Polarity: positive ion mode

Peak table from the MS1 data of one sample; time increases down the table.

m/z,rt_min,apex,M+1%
476.423,14.83,6.1e0,-
245.888,14.84,3.3e1,-
596.606,14.84,2.2e1,-
537.534,14.84,1.1e1,-
495.493,14.84,8.9e0,-
433.229,14.84,8.1e0,-
538.533,14.85,2.5e1,-
618.602,14.85,2.3e1,-
540.195,14.85,1.9e1,-
286.913,14.85,1.8e1,-
530.482,14.85,1.3e1,-
620.613,14.86,2.3e1,-
604.593,14.86,2.2e1,-
483.279,14.86,1.7e1,-
338.350,14.86,1.3e1,-
614.550,14.86,1.1e1,-
516.463,14.86,5.2e0,-
144.989,14.87,2.3e1,-
110.019,14.87,2.2e1,-
552.559,14.87,2.2e1,-
546.506,14.87,1.8e1,-
114.020,14.87,1.0e1,-
186.984,14.87,3.0e1,-
100.011,14.87,2.7e1,-
282.284,14.87,2.5e1,-
528.563,14.87,1.0e1,-
490.435,14.87,9.1e0,-
674.656,14.88,1.4e1,-
648.655,14.88,1.4e1,-
448.263,14.89,2.8e1,-
591.571,14.89,1.3e1,-
156.992,14.89,1.2e1,-
505.462,14.89,1.0e1,-
141.963,14.90,3.0e1,-
506.478,14.90,2.2e1,-
607.618,14.90,1.6e1,-
449.257,14.90,1.3e1,-
586.551,14.90,1.2e1,-
611.654,14.90,9.1e0,-
541.205,14.91,3.8e1,-
524.524,14.91,2.7e1,-
507.285,14.91,1.8e1,-
682.628,14.91,9.0e0,-
185.991,14.91,8.1e0,-
167.988,14.91,8.1e0,-
577.563,14.92,1.8e1,-
498.501,14.92,1.8e1,-
113.517,14.92,1.2e1,-
494.488,14.93,2.6e1,-
632.621,14.93,2.1e1,-
636.647,14.93,1.9e1,-
609.610,14.93,1.3e1,-
137.963,14.93,1.0e1,-
700.683,14.93,9.1e0,-
136.031,14.93,8.1e0,-
628.584,14.93,8.1e0,-
111.877,14.93,5.9e0,-
562.549,14.94,2.9e1,-
666.690,14.94,1.4e1,-
273.172,14.94,1.2e1,-
147.958,14.94,7.1e0,-
522.511,14.95,3.2e1,-
142.994,14.95,2.5e1,-
590.579,14.95,2.2e1,-
540.554,14.95,2.1e1,-
165.995,14.95,2.0e1,-
662.658,14.95,1.5e1,-
509.499,14.95,1.4e1,-
641.133,14.95,1.2e1,-
530.470,14.95,1.1e1,-
161.973,14.95,9.1e0,-
466.273,14.96,3.0e1,-
550.549,14.96,2.9e1,-
538.535,14.96,2.6e1,-
595.618,14.96,1.4e1,-
186.984,14.97,3.9e1,-
115.968,14.97,3.7e1,-
610.644,14.97,1.9e1,-
540.206,14.97,1.5e1,-
692.714,14.97,1.2e1,-
640.139,14.97,6.1e0,-
499.502,14.97,6.1e0,-
504.463,14.98,1.9e1,-
605.582,14.98,1.3e1,-
154.974,14.98,7.1e0,-
354.943,14.98,6.1e0,-
548.523,14.98,2.7e1,-
513.509,14.98,1.1e1,-
536.525,14.99,2.9e1,45
492.468,14.99,1.6e1,-
688.698,14.99,1.4e1,-
495.471,14.99,1.2e1,-
703.697,14.99,6.1e0,-
144.985,15.00,3.3e1,-
622.641,15.00,2.6e1,-
561.531,15.00,1.7e1,-
188.980,15.00,1.4e1,-
245.885,15.01,4.9e1,-
467.282,15.01,2.7e1,-
512.526,15.01,2.5e1,-
506.474,15.01,2.5e1,-
146.988,15.01,1.3e1,-
136.027,15.01,1.2e1,-
578.569,15.02,3.4e1,-
648.653,15.02,2.7e1,-
270.098,15.02,2.3e1,-
484.496,15.02,1.8e1,-
542.210,15.02,1.7e1,-
539.549,15.02,1.3e1,-
284.915,15.03,3.5e1,-
464.417,15.03,1.2e1,-
449.273,15.04,2.1e1,-
637.646,15.04,1.7e1,-
600.542,15.04,1.4e1,-
125.977,15.04,9.1e0,-
102.089,15.04,8.1e0,-
927.225,15.04,7.1e0,-
678.664,15.04,1.2e1,-
592.593,15.05,2.9e1,-
576.548,15.05,2.8e1,-
117.963,15.05,2.8e1,-
554.564,15.05,2.7e1,-
102.130,15.05,2.4e1,-
537.539,15.05,1.4e1,-
704.694,15.05,1.3e1,-
103.962,15.05,1.2e1,-
502.461,15.05,8.4e0,-
716.214,15.05,7.6e0,-
245.889,15.06,4.4e1,-
560.529,15.06,2.7e1,-
662.653,15.06,1.8e1,-
656.619,15.06,1.5e1,-
113.517,15.06,1.4e1,-
499.502,15.06,1.1e1,-
638.662,15.07,2.3e1,-
102.509,15.07,1.4e1,-
535.511,15.07,1.3e1,-
511.498,15.07,1.3e1,-
637.315,15.07,1.3e1,-
510.504,15.08,3.4e1,-
564.549,15.08,2.8e1,-
620.621,15.08,2.7e1,-
526.538,15.08,2.5e1,-
113.969,15.08,1.9e1,-
101.968,15.08,1.8e1,-
579.579,15.08,1.7e1,-
314.279,15.08,1.5e1,-
113.114,15.08,6.1e0,-
138.983,15.09,3.3e1,-
580.581,15.09,2.6e1,-
241.894,15.09,2.0e1,-
555.586,15.09,1.2e1,-
284.918,15.09,4.5e1,-
639.137,15.09,1.9e1,-
581.586,15.09,1.9e1,-
648.641,15.10,3.0e1,-
574.532,15.10,2.8e1,-
244.893,15.10,2.7e1,-
518.471,15.10,1.4e1,-
541.568,15.10,1.3e1,-
605.576,15.10,1.2e1,-
466.266,15.11,2.6e1,-
156.994,15.11,2.1e1,-
111.692,15.11,1.3e1,-
578.579,15.12,3.3e1,-
608.615,15.12,3.3e1,-
582.608,15.12,2.4e1,-
456.467,15.12,1.3e1,-
603.569,15.12,1.2e1,-
656.629,15.12,1.0e1,-
223.995,15.13,4.0e1,-
606.593,15.13,3.1e1,-
572.524,15.13,2.0e1,-
553.566,15.13,1.9e1,-
535.518,15.13,1.6e1,-
580.586,15.14,3.8e1,-
538.538,15.14,3.3e1,-
620.603,15.14,2.3e1,-
103.958,15.14,1.9e1,-
302.990,15.14,1.5e1,-
154.969,15.14,1.4e1,-
508.499,15.15,3.1e1,-
114.017,15.15,2.5e1,-
563.550,15.15,2.1e1,-
690.699,15.15,1.8e1,-
684.638,15.15,1.4e1,-
519.469,15.15,1.0e1,-
632.624,15.15,2.6e1,-
588.552,15.15,2.5e1,-
521.511,15.15,1.1e1,-
111.276,15.15,1.0e1,-
215.892,15.15,1.0e1,-
590.580,15.16,3.8e1,-
566.556,15.16,3.5e1,-
244.886,15.16,2.2e1,-
256.914,15.16,1.9e1,-
540.198,15.16,1.7e1,-
687.145,15.16,1.4e1,-
302.982,15.16,1.2e1,-
223.993,15.17,4.9e1,-
596.622,15.17,3.7e1,-
496.485,15.17,2.9e1,-
453.787,15.17,2.4e1,-
512.530,15.17,2.1e1,-
311.265,15.17,2.1e1,-
448.267,15.17,1.9e1,-
543.213,15.17,1.7e1,-
685.133,15.17,1.2e1,-
673.641,15.17,1.1e1,-
172.989,15.17,8.1e0,-
536.516,15.18,5.2e1,-
245.887,15.18,4.6e1,-
552.552,15.18,4.1e1,-
546.499,15.18,2.4e1,-
638.644,15.18,2.1e1,-
676.685,15.18,1.6e1,-
124.966,15.18,1.4e1,-
381.215,15.18,1.1e1,-
646.630,15.19,3.2e1,52
638.655,15.19,3.1e1,-
483.476,15.19,1.4e1,-
612.535,15.19,1.1e1,-
522.514,15.20,3.4e1,-
604.590,15.20,3.1e1,-
618.608,15.20,2.9e1,-
652.681,15.20,2.2e1,-
142.993,15.20,3.8e1,-
540.550,15.20,3.3e1,-
338.342,15.20,1.9e1,-
224.996,15.20,1.0e1,-
602.563,15.21,2.8e1,-
607.610,15.21,2.8e1,-
660.643,15.21,2.6e1,-
110.020,15.21,2.6e1,-
146.982,15.21,2.3e1,-
600.566,15.21,1.9e1,-
521.493,15.21,1.6e1,-
246.884,15.21,9.1e0,-
101.510,15.22,5.0e1,-
138.981,15.22,4.7e1,-
449.269,15.22,1.8e1,-
286.918,15.22,1.6e1,-
611.632,15.22,1.4e1,-
360.823,15.22,6.1e0,-
338.349,15.23,3.2e1,-
507.457,15.23,1.1e1,-
554.568,15.24,3.5e1,-
520.490,15.24,3.2e1,-
519.477,15.24,1.5e1,-
165.994,15.25,3.6e1,-
616.578,15.25,2.7e1,-
482.467,15.25,2.6e1,-
117.963,15.25,2.5e1,-
466.278,15.25,2.1e1,-
555.558,15.25,1.7e1,-
665.659,15.25,1.3e1,-
108.516,15.25,6.1e0,-
689.118,15.25,6.1e0,-
245.883,15.26,5.1e1,-
100.961,15.26,2.6e1,-
498.508,15.26,2.8e1,-
114.017,15.26,2.3e1,-
594.606,15.27,4.7e1,-
566.559,15.27,4.5e1,-
103.959,15.27,1.9e1,-
715.210,15.27,1.8e1,-
183.968,15.27,1.6e1,-
508.282,15.27,1.3e1,-
689.681,15.27,1.2e1,-
102.009,15.27,8.1e0,-
562.534,15.28,4.0e1,-
576.559,15.28,3.9e1,-
496.488,15.28,3.4e1,-
589.555,15.28,2.3e1,-
630.596,15.28,2.2e1,-
494.836,15.28,1.4e1,-
545.490,15.28,1.3e1,-
215.895,15.28,1.1e1,-
464.442,15.28,7.7e0,-
115.971,15.29,4.6e1,-
524.524,15.29,3.9e1,-
590.565,15.29,3.8e1,-
453.797,15.29,2.2e1,-
468.460,15.29,1.9e1,-
629.604,15.29,1.2e1,-
594.296,15.30,3.8e1,48
620.611,15.30,3.2e1,-
575.529,15.30,1.9e1,-
500.509,15.30,1.6e1,-
182.194,15.30,1.1e1,-
111.277,15.30,9.1e0,-
149.024,15.30,6.2e0,-
552.549,15.31,5.0e1,-
223.993,15.31,4.6e1,-
606.597,15.31,4.2e1,-
541.210,15.31,4.1e1,-
526.533,15.31,3.7e1,-
650.650,15.31,3.3e1,-
600.550,15.31,3.3e1,-
619.603,15.31,2.5e1,-
617.598,15.31,2.0e1,-
113.965,15.31,1.8e1,-
559.142,15.31,1.3e1,-
716.194,15.31,1.2e1,-
109.518,15.31,9.1e0,-
608.613,15.31,3.9e1,-
541.198,15.31,3.3e1,-
602.573,15.31,2.9e1,-
492.460,15.31,2.5e1,-
498.516,15.31,2.4e1,-
156.992,15.31,1.9e1,-
101.011,15.32,4.1e1,-
530.474,15.32,1.7e1,-
101.964,15.32,1.5e1,-
634.633,15.33,4.0e1,-
467.278,15.33,1.2e1,-
137.968,15.33,1.1e1,-
730.701,15.33,1.1e1,-
536.523,15.34,4.6e1,-
606.608,15.34,3.9e1,-
569.600,15.34,1.7e1,-
656.628,15.34,1.5e1,-
927.251,15.34,1.2e1,-
526.411,15.34,9.3e0,-
588.555,15.35,3.6e1,-
508.489,15.35,3.5e1,-
581.594,15.35,2.2e1,-
686.643,15.35,2.1e1,-
554.567,15.36,3.9e1,-
674.668,15.36,2.7e1,-
558.500,15.36,2.0e1,-
663.652,15.36,2.0e1,-
670.632,15.36,1.9e1,-
449.254,15.36,1.2e1,-
594.594,15.37,4.5e1,-
620.628,15.37,3.9e1,-
650.662,15.37,3.4e1,-
113.969,15.37,1.6e1,-
541.571,15.37,1.5e1,-
574.540,15.37,4.4e1,-
608.606,15.37,3.8e1,-
616.588,15.37,3.7e1,-
223.993,15.37,3.6e1,-
630.593,15.37,3.1e1,-
453.785,15.37,3.0e1,-
572.525,15.37,3.0e1,-
527.544,15.37,2.2e1,-
483.480,15.37,1.2e1,-
496.485,15.38,3.4e1,-
603.576,15.38,1.9e1,-
113.520,15.38,1.4e1,-
685.648,15.38,1.1e1,-
522.512,15.39,4.3e1,-
609.610,15.39,3.4e1,-
591.573,15.39,3.2e1,-
632.621,15.39,3.0e1,-
453.802,15.39,2.4e1,-
704.704,15.39,2.1e1,-
484.493,15.39,2.1e1,-
656.607,15.39,2.0e1,-
621.624,15.39,1.7e1,-
493.466,15.39,9.1e0,-
313.277,15.40,4.3e1,-
634.627,15.40,4.2e1,-
664.684,15.40,3.4e1,-
495.487,15.40,1.5e1,-
706.703,15.40,1.2e1,-
472.488,15.40,9.1e0,-
606.597,15.41,3.9e1,-
614.564,15.41,2.2e1,-
688.685,15.41,2.0e1,-
654.613,15.41,1.5e1,-
468.460,15.41,1.5e1,-
673.645,15.41,1.4e1,-
102.506,15.41,1.3e1,-
722.764,15.41,7.1e0,-
622.627,15.42,4.9e1,-
604.591,15.42,3.8e1,-
618.607,15.42,3.7e1,-
551.542,15.42,3.3e1,-
714.702,15.42,1.5e1,-
201.983,15.42,8.1e0,-
605.581,15.42,3.1e1,-
286.910,15.42,1.6e1,-
528.540,15.42,1.6e1,-
521.486,15.42,1.5e1,-
101.958,15.42,1.1e1,-
170.105,15.42,9.5e0,-
510.508,15.43,4.7e1,-
245.886,15.43,3.3e1,-
537.516,15.43,3.3e1,-
539.542,15.44,3.2e1,-
549.518,15.44,2.8e1,-
525.523,15.44,2.7e1,-
617.584,15.44,2.4e1,-
623.640,15.44,2.2e1,-
705.707,15.44,1.0e1,-
548.514,15.45,4.4e1,-
522.505,15.45,4.4e1,-
616.573,15.45,3.3e1,-
